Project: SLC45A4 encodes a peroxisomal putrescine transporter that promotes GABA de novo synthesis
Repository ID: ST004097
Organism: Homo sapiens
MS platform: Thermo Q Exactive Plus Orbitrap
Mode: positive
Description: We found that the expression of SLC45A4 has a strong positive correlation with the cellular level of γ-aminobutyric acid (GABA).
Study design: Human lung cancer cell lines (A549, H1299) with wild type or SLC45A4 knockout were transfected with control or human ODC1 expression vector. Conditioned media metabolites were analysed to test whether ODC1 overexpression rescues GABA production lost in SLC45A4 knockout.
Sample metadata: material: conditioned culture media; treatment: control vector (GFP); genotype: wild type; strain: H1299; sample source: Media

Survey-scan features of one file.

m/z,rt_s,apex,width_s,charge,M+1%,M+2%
462.117,356,2.8e5,6,-,-,-
479.199,356,2.2e5,5,1,22,-
252.144,356,1.5e5,15,-,-,-
262.086,356,1.3e5,2,-,-,-
535.884,356,1.1e5,17,-,-,-
248.170,356,1.0e5,52,-,-,-
339.060,356,9.5e4,13,-,-,-
518.317,356,7.7e4,13,-,-,-
459.102,356,7.6e4,6,-,-,-
496.178,356,7.3e4,4,-,-,-
562.344,356,7.2e4,10,-,-,-
759.266,356,6.4e4,4,-,-,-
147.171,356,5.9e4,7,-,-,-
771.222,356,5.8e4,3,-,-,-
416.286,356,5.7e4,10,-,-,-
199.999,356,5.3e4,9,-,-,-
153.102,356,5.1e4,2,-,-,-
202.144,356,5.1e4,7,-,-,-
135.176,357,1.9e5,27,-,-,-
237.091,357,1.2e5,8,-,-,-
372.223,357,1.1e5,16,-,-,-
313.257,357,1.1e5,48,-,-,-
579.909,357,7.8e4,17,-,-,-
86.061,357,6.8e4,8,-,-,-
342.213,357,5.7e4,11,-,-,-
159.113,357,5.7e4,4,-,-,-
406.280,357,5.7e4,5,-,-,-
74.061,357,5.4e4,48,-,-,-
146.109,357,5.1e4,25,-,-,-
297.021,357,8.6e4,9,-,-,-
179.064,357,7.2e4,291,-,-,-
155.076,357,6.0e4,14,-,-,-
121.040,357,5.9e4,18,-,-,-
75.101,357,5.7e4,43,-,-,-
295.026,357,1.9e5,9,-,-,-
320.065,357,1.6e5,10,-,-,-
281.171,357,1.1e5,14,-,-,-
103.087,357,6.8e4,7,-,-,-
193.107,357,6.0e4,11,-,-,-
182.102,357,5.9e4,6,-,-,-
188.128,357,5.6e4,8,-,-,-
310.222,357,5.5e4,13,-,-,-
465.112,357,5.3e4,4,-,-,-
389.258,357,5.2e4,3,-,-,-
235.118,357,5.1e4,7,-,-,-
446.143,358,2.9e5,6,-,-,-
153.209,358,1.7e5,26,-,-,-
396.166,358,1.0e5,7,-,-,-
206.067,358,6.2e4,13,-,-,-
145.097,358,6.0e4,9,-,-,-
222.113,358,5.9e4,14,-,-,-
226.144,358,5.4e4,6,-,-,-
145.134,358,5.4e4,8,-,-,-
197.122,358,5.4e4,49,-,-,-
282.191,358,5.1e4,7,-,-,-
279.039,358,3.4e5,13,-,-,-
314.181,358,1.6e5,15,-,-,-
298.186,358,9.0e4,8,-,-,-
312.165,358,8.0e4,13,-,-,-
130.061,358,6.6e4,9,-,-,-
208.133,358,6.2e4,3,-,-,-
297.217,358,5.4e4,7,-,-,-
272.171,358,4.9e4,9,-,-,-
178.994,359,5.8e4,8,-,-,-
438.379,359,5.5e4,10,-,-,-
182.081,359,5.1e4,3,-,-,-
82.053,359,5.1e4,3,-,-,-
114.067,359,4.9e4,8,-,-,-
221.140,359,1.7e5,16,-,-,-
198.098,359,1.1e5,12,-,-,-
162.113,359,1.0e5,8,-,-,-
335.182,359,8.9e4,14,-,-,-
201.997,359,8.6e4,15,-,-,-
200.128,359,7.3e4,17,-,-,-
152.071,359,7.3e4,54,-,-,-
576.911,359,6.8e4,6,-,-,-
134.118,359,5.9e4,9,-,-,-
407.076,359,5.4e4,3,-,-,-
282.155,359,5.3e4,9,-,-,-
141.066,359,4.8e4,7,-,-,-
89.055,359,4.8e4,6,-,-,-
591.938,359,1.5e5,3,-,-,-
570.940,359,1.0e5,15,-,-,-
610.932,359,7.8e4,13,-,-,-
574.912,359,7.6e4,2,-,-,-
143.057,359,6.3e4,9,-,-,-
168.102,359,5.4e4,9,-,-,-
201.026,359,5.4e4,10,-,-,-
118.066,359,5.0e4,6,-,-,-
166.098,359,4.9e4,5,-,-,-
263.061,360,1.5e5,13,-,-,-
90.056,360,8.3e4,13,-,-,-
259.073,360,8.2e4,2,-,-,-
504.338,360,6.7e4,20,-,-,-
221.078,360,6.3e4,10,-,-,-
183.010,360,6.1e4,4,-,-,-
550.913,360,5.7e4,1,-,-,-
119.086,360,5.2e4,6,-,-,-
242.007,360,4.9e4,4,-,-,-
227.089,360,4.8e4,6,-,-,-
144.041,360,2.6e5,10,-,-,-
230.079,360,2.1e5,15,-,-,-
209.102,360,1.5e5,13,-,-,-
556.909,360,9.8e4,18,-,-,-
127.087,360,8.9e4,20,-,-,-
253.045,360,8.7e4,7,-,-,-
111.067,360,7.0e4,60,-,-,-
131.071,360,6.8e4,198,-,-,-
158.067,360,6.8e4,11,-,-,-
361.014,360,6.7e4,2,-,-,-
250.058,360,5.6e4,1,-,-,-
194.154,360,5.1e4,4,-,-,-
228.196,360,4.9e4,6,-,-,-
270.155,360,1.6e5,14,-,-,-
178.881,360,8.1e4,5,-,-,-
474.291,360,6.0e4,10,-,-,-
142.134,360,5.9e4,33,-,-,-
174.113,360,5.6e4,7,-,-,-
406.280,360,5.4e4,3,-,-,-
253.128,361,7.7e4,14,-,-,-
116.046,361,7.5e4,13,-,-,-
170.137,361,5.7e4,10,-,-,-
223.059,361,5.3e4,5,-,-,-
200.034,361,5.1e4,5,-,-,-
141.041,361,1.2e5,12,-,-,-
100.051,361,8.2e4,61,-,-,-
96.056,361,5.1e4,6,-,-,-
90.092,361,1.1e5,56,-,-,-
183.052,361,7.6e4,11,-,-,-
416.249,361,7.5e4,19,-,-,-
160.097,361,5.7e4,18,-,-,-
162.076,362,6.6e4,10,-,-,-
194.998,362,5.7e4,8,-,-,-
196.155,362,4.8e4,3,-,-,-
187.058,362,8.9e4,13,-,-,-
249.050,362,6.1e4,6,-,-,-
111.017,363,9.6e4,7,-,-,-
197.968,363,6.8e4,4,-,-,-
178.023,363,6.5e4,5,-,-,-
158.013,363,5.4e4,2,-,-,-
257.100,363,2.0e5,9,-,-,-
180.049,363,1.0e5,3,-,-,-
301.021,363,7.5e4,6,-,-,-
185.165,363,4.8e4,5,-,-,-
239.127,363,1.3e5,7,-,-,-
205.033,363,1.1e5,4,-,-,-
220.044,363,5.9e4,4,-,-,-
117.030,363,5.5e4,9,-,-,-
203.053,364,3.5e5,8,-,-,-
182.978,364,9.9e4,4,-,-,-
254.005,364,6.7e4,3,-,-,-
158.118,364,5.1e4,7,-,-,-
231.084,364,2.0e5,6,-,-,-
161.165,364,5.2e4,8,-,-,-
161.081,364,4.8e4,3,-,-,-
275.110,364,1.8e5,4,-,-,-
78.956,364,8.5e4,4,-,-,-
118.150,364,8.0e4,25,-,-,-
224.882,364,6.9e4,2,-,-,-
286.943,364,5.9e4,2,-,-,-
180.979,365,3.4e5,6,-,-,-
319.137,365,1.2e5,3,-,-,-
134.170,365,8.5e4,25,-,-,-
363.163,365,6.2e4,1,-,-,-
318.900,365,3.4e5,3,-,-,-
619.882,365,3.3e5,4,1,21,-
526.884,365,9.2e4,3,-,-,-
239.947,365,8.2e4,3,-,-,-
133.152,365,6.9e4,26,-,-,-
323.929,365,6.1e4,2,-,-,-
333.188,365,5.1e4,3,-,-,-
144.928,365,3.2e5,5,-,-,-
241.973,365,2.6e5,4,-,-,-
218.108,365,2.1e5,7,-,-,-
302.974,365,1.6e5,5,-,-,-
274.936,365,1.6e5,3,-,-,-
340.882,365,1.0e5,2,-,-,-
617.887,365,8.4e4,3,-,-,-
548.865,365,8.1e4,3,-,-,-
464.882,365,7.1e4,3,-,-,-
227.187,365,5.6e4,5,-,-,-
241.116,366,1.5e5,4,-,-,-
360.924,366,8.6e4,2,-,-,-
198.951,366,8.2e4,5,-,-,-
217.973,366,5.9e4,3,-,-,-
274.910,366,3.6e5,3,-,-,-
177.135,366,3.4e5,2,-,-,-
139.012,366,1.8e5,2,-,-,-
400.904,366,1.5e5,4,-,-,-
242.962,366,1.5e5,3,-,-,-
252.929,366,1.4e5,3,-,-,-
402.883,366,1.0e5,2,-,-,-
281.957,366,1.0e5,4,-,-,-
377.179,366,6.4e4,2,-,-,-
329.168,366,4.9e4,1,-,-,-
176.055,366,3.8e5,2,-,-,-
247.004,366,3.7e5,21,-,-,-
329.007,366,3.5e5,18,-,-,-
380.901,366,2.5e5,4,-,-,-
239.089,366,2.3e5,8,-,-,-
524.904,366,1.8e5,2,-,-,-
212.936,366,1.7e5,3,-,-,-
462.904,366,1.6e5,3,-,-,-
285.142,366,1.4e5,4,-,-,-
313.235,366,1.2e5,4,-,-,-
546.886,366,1.0e5,2,-,-,-
317.209,366,1.0e5,5,-,-,-
399.178,367,2.6e5,2,-,-,-
522.924,367,2.3e5,5,-,-,-
206.028,367,1.6e5,31,-,-,-
708.913,367,1.4e5,3,-,-,-
177.038,367,1.3e5,2,-,-,-
308.933,367,1.1e5,3,-,-,-
484.886,367,1.0e5,2,-,-,-
268.915,367,9.8e4,2,-,-,-
285.056,367,2.6e5,5,-,-,-
156.042,367,2.4e5,2,-,-,-
233.100,367,2.3e5,7,-,-,-
189.074,367,1.6e5,3,-,-,-
438.917,367,1.3e5,7,-,-,-
358.919,367,1.2e5,3,-,-,-
286.126,367,1.1e5,4,-,-,-
303.142,367,9.5e4,3,-,-,-
295.934,367,7.7e4,3,-,-,-
608.966,367,1.7e5,12,-,-,-
482.906,367,1.5e5,3,-,-,-
790.915,367,1.4e5,2,-,-,-
356.914,367,1.2e5,4,-,-,-
229.963,367,1.2e5,2,-,-,-
301.141,367,1.2e5,4,-,-,-
191.115,367,1.2e5,3,-,-,-
710.889,367,1.1e5,2,-,-,-
377.215,367,9.4e4,4,-,-,-
271.115,367,9.0e4,2,-,-,-
366.976,368,4.1e5,9,-,-,-
268.861,368,3.3e5,3,-,-,-
788.936,368,3.1e5,11,-,-,-
544.907,368,1.8e5,3,-,-,-
259.115,368,1.5e5,5,-,-,-
333.152,368,1.3e5,5,-,-,-
872.918,368,1.1e5,3,-,-,-
648.892,368,9.5e4,2,-,-,-
358.945,368,2.2e5,13,-,-,-
628.888,368,1.4e5,3,-,-,-
350.797,368,1.4e5,2,-,-,-
492.908,368,1.3e5,3,-,-,-
528.962,368,1.2e5,8,-,-,-
487.189,368,1.1e5,3,-,-,-
225.035,368,3.7e5,6,-,-,-
656.913,368,3.0e5,2,-,-,-
107.967,368,2.5e5,42,-,-,-
365.073,368,1.8e5,8,-,-,-
377.946,368,1.6e5,4,-,-,-
168.147,368,1.4e5,2,-,-,-
498.972,368,1.2e5,3,-,-,-
271.973,368,3.0e5,11,-,-,-
461.995,368,2.8e5,10,-,-,-
574.911,368,2.0e5,10,-,-,-
215.978,368,1.6e5,6,-,-,-
237.968,368,1.4e5,5,-,-,-
385.210,368,1.4e5,4,-,-,-
850.442,368,1.3e5,2,-,-,-
120.987,368,9.6e4,1,-,-,-
376.967,369,3.3e5,11,-,-,-
526.964,369,2.9e5,13,-,-,-
448.979,369,2.9e5,5,-,-,-
135.003,369,2.3e5,15,-,-,-
351.211,369,2.0e5,3,-,-,-
437.236,369,1.9e5,9,-,-,-
682.972,369,1.7e5,10,-,-,-
419.971,369,1.7e5,17,-,-,-
914.902,369,1.6e5,2,-,-,-
363.961,369,1.4e5,5,-,-,-
891.942,369,1.3e5,7,-,-,-
420.993,369,1.0e5,2,-,-,-
727.938,369,1.7e5,2,-,-,-
148.023,369,1.4e5,12,-,-,-
690.938,369,1.2e5,4,-,-,-
563.432,369,1.2e5,6,-,-,-
527.994,369,3.9e5,7,-,-,-
773.499,369,2.2e5,4,-,-,-
756.954,369,1.8e5,5,-,-,-
912.955,369,1.7e5,3,-,-,-
212.005,369,1.4e5,5,-,-,-
304.074,369,1.3e5,3,-,-,-
242.100,369,1.3e5,6,-,-,-
600.019,369,1.3e5,5,-,-,-
498.957,370,2.8e5,10,-,-,-
911.006,370,2.7e5,6,-,-,-
465.208,370,2.5e5,15,-,-,-
818.970,370,2.2e5,3,-,-,-
408.960,370,2.1e5,8,-,-,-
246.951,370,2.0e5,10,-,-,-
331.209,370,1.9e5,17,-,-,-
696.468,370,1.8e5,4,-,-,-
162.951,370,1.8e5,6,-,-,-
645.435,370,1.6e5,8,-,-,-
556.010,370,1.4e5,5,-,-,-
432.719,370,1.3e5,4,-,-,-
74.923,370,1.0e5,5,-,-,-
931.944,370,3.5e5,5,-,-,-
510.450,370,3.3e5,7,-,-,-
580.959,370,2.8e5,5,-,-,-
592.940,370,2.7e5,8,-,-,-
666.002,370,2.5e5,6,-,-,-
943.923,370,2.4e5,7,-,-,-
672.997,370,1.8e5,10,-,-,-
638.514,370,1.6e5,4,-,-,-
993.009,370,1.6e5,5,-,-,-
532.952,370,1.6e5,6,-,-,-
972.945,370,3.3e5,5,-,-,-
416.987,370,3.2e5,7,-,-,-
674.944,370,2.8e5,5,-,-,-
724.988,370,2.8e5,4,-,-,-
569.969,370,2.6e5,9,-,-,-
809.441,370,2.0e5,5,-,-,-
493.014,370,1.5e5,6,-,-,-
433.290,370,1.1e5,3,-,-,-
736.969,371,3.9e5,5,-,-,-
568.978,371,3.7e5,3,-,-,-
592.453,371,3.1e5,8,-,-,-
695.967,371,3.1e5,6,-,-,-
855.000,371,3.1e5,2,-,-,-
686.436,371,3.0e5,3,-,-,-
960.965,371,3.0e5,5,-,-,-
697.915,371,2.8e5,6,-,-,-
789.951,371,2.7e5,2,-,-,-
728.915,371,2.5e5,11,-,-,-
266.893,371,2.3e5,10,-,-,-
748.949,371,2.3e5,4,-,-,-
867.481,371,2.2e5,5,-,-,-
584.944,371,2.2e5,7,-,-,-
289.126,371,1.9e5,24,-,-,-
602.485,371,1.9e5,4,-,-,-
252.981,371,1.9e5,11,-,-,-
814.500,371,1.8e5,3,-,-,-
806.991,371,1.6e5,3,-,-,-
604.955,371,1.4e5,7,-,-,-
304.008,371,1.2e5,7,-,-,-
136.022,371,9.8e4,1,-,-,-
240.967,371,4.0e5,10,-,-,-
691.496,371,4.0e5,5,2,50,-
852.966,371,3.7e5,5,-,-,-
613.965,371,3.5e5,8,2,51,-
666.946,371,3.4e5,8,-,-,-
797.459,371,3.1e5,6,-,-,-
870.939,371,2.9e5,9,-,-,-
949.987,371,2.8e5,6,-,-,-
826.481,371,2.6e5,6,-,-,-
838.461,371,2.6e5,6,-,-,-
189.970,371,2.4e5,14,-,-,-
561.484,371,2.2e5,6,-,-,-
643.486,371,2.1e5,1,-,-,-
82.027,371,2.0e5,10,-,-,-
941.975,371,1.9e5,2,-,-,-
739.419,371,1.8e5,6,-,-,-
830.952,371,1.8e5,5,-,-,-
404.973,371,1.7e5,7,-,-,-
322.970,371,1.6e5,4,-,-,-
891.442,371,1.6e5,3,-,-,-
530.981,371,1.5e5,5,-,-,-
203.934,371,1.5e5,6,-,-,-
820.919,371,3.1e5,7,-,-,-
625.944,371,2.5e5,6,-,-,-
907.982,371,2.4e5,6,-,-,-
348.896,371,1.7e5,10,-,-,-
338.108,371,1.5e5,15,-,-,-
326.913,371,1.3e5,4,-,-,-
82.946,371,1.2e5,3,-,-,-
926.025,371,3.0e5,6,-,-,-
590.994,371,2.8e5,10,-,-,-
326.957,371,2.7e5,7,-,-,-
446.956,371,2.7e5,7,-,-,-
861.921,371,2.4e5,8,-,-,-
902.922,371,2.2e5,8,-,-,-
934.968,371,2.2e5,7,-,-,-
672.006,371,2.0e5,5,-,-,-
518.014,371,1.7e5,7,-,-,-
896.001,371,1.7e5,2,-,-,-
543.942,371,1.7e5,4,-,-,-
244.910,371,1.6e5,9,-,-,-
420.993,371,1.3e5,3,-,-,-
225.205,371,1.1e5,2,-,-,-
294.964,372,3.9e5,11,-,-,-
490.961,372,3.6e5,8,-,-,-
779.918,372,3.5e5,7,-,-,-
379.992,372,3.0e5,10,-,-,-
707.947,372,2.5e5,7,-,-,-
768.438,372,2.3e5,7,-,-,-
777.969,372,2.2e5,7,-,-,-
920.464,372,1.9e5,4,-,-,-
584.976,372,1.7e5,5,-,-,-
989.983,372,1.7e5,4,-,-,-
932.444,372,1.6e5,1,-,-,-
284.994,372,1.5e5,12,-,-,-
951.966,372,1.3e5,5,-,-,-
732.497,372,3.6e5,5,-,-,-
813.999,372,3.6e5,5,-,-,-
785.480,372,3.3e5,7,-,-,-
132.003,372,3.3e5,9,-,-,-
